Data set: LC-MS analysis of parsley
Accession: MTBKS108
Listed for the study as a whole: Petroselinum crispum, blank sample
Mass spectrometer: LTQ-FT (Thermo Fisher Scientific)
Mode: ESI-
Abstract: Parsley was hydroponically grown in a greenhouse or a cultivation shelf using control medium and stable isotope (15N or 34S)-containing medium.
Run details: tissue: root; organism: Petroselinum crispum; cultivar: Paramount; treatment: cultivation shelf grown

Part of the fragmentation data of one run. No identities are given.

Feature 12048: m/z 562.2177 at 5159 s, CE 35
x <- c(268.085, 269.053, 279.197, 280.347, 311.135, 380.326, 419.388, 421.369, 430.154, 431.207, 475.316, 479.369, 485.401, 499.243, 500.495, 501.413, 504.363, 515.096, 516.201, 524.357, 526.401, 533.459)
ab <- c(7, 100, 23, 30, 9, 11, 5, 9, 7, 5, 8, 10, 11, 7, 11, 8, 8, 32, 86, 5, 9, 7)

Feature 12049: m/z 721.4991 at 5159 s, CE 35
x <- c(313.227, 343.319, 391.395, 400.293, 409.232, 463.222, 465.254, 495.200, 515.556, 584.438, 620.390, 633.508, 661.181, 675.299, 679.986, 682.939, 685.546, 688.018, 689.555, 693.219, 702.377, 703.594)
ab <- c(9, 11, 49, 10, 54, 19, 100, 15, 10, 11, 14, 15, 10, 22, 11, 29, 24, 47, 20, 15, 16, 13)

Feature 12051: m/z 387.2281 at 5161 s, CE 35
x <- c(341.125, 368.881, 371.346, 372.378)
ab <- c(100, 4, 32, 4)

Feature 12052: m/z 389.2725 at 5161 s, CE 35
x <- c(343.206, 371.348, 372.361, 373.331)
ab <- c(6, 100, 11, 12)

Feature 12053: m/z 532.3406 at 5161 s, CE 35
x <- c(279.272, 285.017, 496.190, 497.344, 513.923)
ab <- c(100, 4, 10, 6, 7)

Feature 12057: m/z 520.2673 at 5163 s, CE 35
x <- c(152.936, 265.108, 279.267, 356.321, 407.297, 416.463, 433.448, 474.262, 484.077, 501.394, 502.515, 503.812)
ab <- c(18, 5, 5, 5, 7, 4, 100, 16, 7, 38, 20, 4)

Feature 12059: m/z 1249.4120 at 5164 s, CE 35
x <- c(503.210, 597.096, 625.369, 799.438, 920.837, 937.223, 940.410, 974.424, 1028.348, 1044.635, 1085.229, 1110.740, 1111.789, 1124.583, 1129.497, 1153.700, 1178.510, 1190.593, 1204.115, 1218.963, 1220.350)
ab <- c(39, 23, 23, 24, 63, 41, 29, 22, 13, 5, 8, 81, 13, 23, 100, 13, 16, 29, 37, 26, 28)

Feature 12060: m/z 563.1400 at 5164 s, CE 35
x <- c(269.086, 431.209, 443.170, 516.208)
ab <- c(100, 21, 5, 5)

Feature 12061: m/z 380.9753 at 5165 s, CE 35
x <- c(123.094, 145.893, 180.993, 186.909, 213.132, 223.210, 245.133, 246.072, 250.782, 292.876, 304.319, 306.213, 313.295, 321.280, 337.049, 339.175, 342.383, 346.201, 362.243, 363.114, 363.910, 372.280)
ab <- c(16, 7, 8, 11, 10, 15, 11, 19, 34, 11, 23, 12, 8, 40, 47, 39, 10, 8, 100, 94, 13, 7)

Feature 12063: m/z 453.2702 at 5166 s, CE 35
x <- c(175.063, 407.334, 435.102)
ab <- c(13, 100, 5)

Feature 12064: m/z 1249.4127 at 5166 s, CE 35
x <- c(497.041, 525.552, 745.114, 753.370, 780.253, 817.673, 935.493, 937.606, 1067.144, 1068.411, 1085.496, 1101.160, 1110.734, 1111.389, 1127.483)
ab <- c(23, 18, 14, 19, 8, 13, 55, 38, 31, 7, 19, 21, 35, 100, 10)

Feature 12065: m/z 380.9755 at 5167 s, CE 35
x <- c(161.925, 187.096, 196.990, 216.952, 223.187, 235.210, 237.171, 260.854, 282.100, 283.324, 297.292, 307.324, 312.873, 321.367, 333.183, 335.304, 336.362, 337.135, 341.073, 352.880, 354.404, 361.432)
ab <- c(19, 14, 14, 14, 34, 32, 29, 15, 31, 14, 56, 38, 12, 35, 17, 46, 14, 74, 13, 100, 18, 19)
